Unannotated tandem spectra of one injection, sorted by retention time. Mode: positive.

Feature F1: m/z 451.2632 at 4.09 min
VERY STRONG [> 60 %]: [156.1075 / 165.1237 / 183.0939 / 208.1554 / 235.0859 / 235.1377 / 261.1583 / 271.0912 / 275.1256 / 298.9355 / 371.2114 / 393.0261 / 397.2623 / 402.0871 / 414.2521 / 417.2476 / 427.4734 / 435.2448 / 449.2489]
STRONG [25–60 %]: [141.8655 / 156.2019 / 251.1272 / 263.9673 / 287.0838 / 293.1720 / 293.2100 / 307.2032 / 327.1978 / 337.0992 / 339.1866 / 391.2350 / 414.2197 / 418.2512 / 431.2260 / 449.2005 / 449.4253]

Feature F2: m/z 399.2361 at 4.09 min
VERY STRONG [> 60 %]: [399.2379]
STRONG [25–60 %]: [125.0402 / 132.9898 / 143.1066 / 183.1101 / 197.1032 / 208.0866 / 228.0076 / 272.0872 / 284.9422 / 306.9279 / 314.0422 / 325.9943 / 379.0746 / 389.6873]
MEDIUM [5–25 %]: [205.0096 / 210.1420 / 229.0714 / 263.3088 / 283.1932 / 299.1142 / 300.9772 / 308.1307 / 338.2024 / 343.2480 / 347.2298 / 357.1609 / 358.8836 / 359.2452 / 363.1746 / 381.1870 / 381.2374 / 381.2646 / 397.2267]

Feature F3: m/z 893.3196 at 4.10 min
VERY STRONG [> 60 %]: [445.1201 / 503.0334 / 759.9976 / 893.3101]
STRONG [25–60 %]: [139.0782 / 149.0579 / 243.0651 / 267.1030 / 278.1012 / 349.1105 / 352.3009 / 368.0934 / 375.1485 / 399.2300 / 409.1174 / 428.2629 / 434.2448 / 454.2722 / 459.1579 / 480.9043 / 545.2512 / 547.1329 / 599.1327 / 608.3205 / 638.7830 / 665.1462 / 665.4179 / 681.2490 / 686.9789 / 773.3069 / 834.3072 / 860.5507 / 865.0060 / 874.8212 / 888.5630 / 891.2554]

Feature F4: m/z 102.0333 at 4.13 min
VERY STRONG [> 60 %]: [90.5242 / 97.0263]
STRONG [25–60 %]: [99.5272]

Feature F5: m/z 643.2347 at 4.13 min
VERY STRONG [> 60 %]: [225.0754 / 417.1613]
STRONG [25–60 %]: [81.0667 / 101.0642 / 163.1093 / 167.0812 / 181.0488 / 183.0564 / 191.0714 / 205.1264 / 209.1002 / 211.0971 / 233.1120 / 248.1779 / 249.0995 / 253.1381 / 265.0699 / 303.1506 / 308.0855 / 313.1729 / 335.0804 / 338.1076 / 340.2054 / 361.1621 / 367.1407 / 371.1129 / 382.1387 / 385.1291 / 392.0850 / 418.1620 / 485.1863 / 555.3900 / 575.2029 / 583.1591 / 605.3141 / 605.4462]

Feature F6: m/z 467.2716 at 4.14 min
VERY STRONG [> 60 %]: [97.0577 / 99.0439 / 121.0425 / 122.0485 / 139.0509 / 215.1339 / 245.1836 / 249.1497 / 419.2424 / 449.2646 / 450.2604]
STRONG [25–60 %]: [109.1001 / 135.0011 / 141.1042 / 149.0944 / 161.0946 / 216.1206 / 217.1564 / 232.1478 / 251.1400 / 265.1832 / 273.0950 / 292.1655 / 304.8906 / 320.8179 / 325.1874 / 347.1078 / 381.2493 / 385.2071 / 395.1970 / 402.8012 / 417.2072 / 428.9052 / 452.7231 / 455.4724 / 465.2519]

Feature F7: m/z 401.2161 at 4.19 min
VERY STRONG [> 60 %]: [227.1259 / 399.2062]
STRONG [25–60 %]: [93.0631 / 97.0968 / 123.0784 / 140.0693 / 149.0943 / 189.1130 / 222.0672 / 269.0755 / 278.1836 / 323.0970 / 330.8036 / 331.2232 / 332.9548 / 357.0482 / 359.8409 / 367.2472 / 381.2258 / 382.2512 / 384.1464 / 384.2126]
MEDIUM [5–25 %]: [219.1087 / 321.1703 / 383.1379]
WEAK [≤ 5 %]: [224.1368]

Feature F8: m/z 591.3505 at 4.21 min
VERY STRONG [> 60 %]: [278.1922]
STRONG [25–60 %]: [279.1922]
MEDIUM [5–25 %]: [85.0653 / 137.0531 / 137.0950 / 148.0500 / 193.1214 / 207.1186 / 213.1064 / 218.1066 / 220.1076 / 233.1284 / 234.1329 / 241.0333 / 248.9019 / 279.0969 / 283.1667 / 301.1015 / 311.1357 / 329.0850 / 332.9695 / 349.1965 / 350.2222 / 355.1689 / 365.0373 / 376.1505 / 379.1987 / 432.1804 / 462.2902 / 489.2145 / 507.1575 / 537.3611 / 554.1913 / 576.3143 / 577.3743 / 589.3297]

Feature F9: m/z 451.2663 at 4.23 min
VERY STRONG [> 60 %]: [85.0671 / 270.1431 / 321.1990 / 336.1877 / 375.1873 / 449.2436 / 449.2876 / 451.2607]
STRONG [25–60 %]: [97.0636 / 111.0796 / 125.0959 / 187.1159 / 217.0773 / 219.1001 / 225.1112 / 229.1348 / 233.1181 / 235.0786 / 256.1868 / 269.1442 / 275.1522 / 279.1965 / 289.2269 / 317.6709 / 337.1031 / 388.0802 / 397.1992 / 399.1112 / 405.1106 / 406.1316 / 407.1939 / 413.2213 / 414.2235 / 433.2598 / 434.2120 / 447.8550]

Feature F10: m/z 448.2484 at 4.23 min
VERY STRONG [> 60 %]: [227.1273]
STRONG [25–60 %]: [245.1364 / 413.2176]
MEDIUM [5–25 %]: [99.0459 / 119.0886 / 123.0837 / 143.0924 / 172.1087 / 182.1189 / 187.0936 / 207.0671 / 226.9793 / 227.7706 / 228.1343 / 243.1228 / 244.1202 / 246.1300 / 251.1652 / 262.1143 / 264.0579 / 269.0561 / 295.0815 / 335.1824 / 341.0998 / 346.1529 / 350.9555 / 354.0609 / 356.4289 / 375.1180 / 386.3356 / 393.2944 / 395.2049 / 412.1834 / 414.2107 / 431.2252 / 433.2018]

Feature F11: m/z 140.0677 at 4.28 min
VERY STRONG [> 60 %]: [140.0655]
STRONG [25–60 %]: [84.9613 / 89.8973 / 93.0669 / 116.9655]

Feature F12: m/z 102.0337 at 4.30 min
VERY STRONG [> 60 %]: [79.0160 / 88.0223 / 97.0282]
STRONG [25–60 %]: [97.1144 / 100.0315]

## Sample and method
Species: Homo sapiens
Mass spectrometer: maXis
Material: skin swab, Foot
Time: week 0.5
Treatment: personal products before study
Method: C18 positive ESI, maXis Q-TOF
Clinical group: healthy
Data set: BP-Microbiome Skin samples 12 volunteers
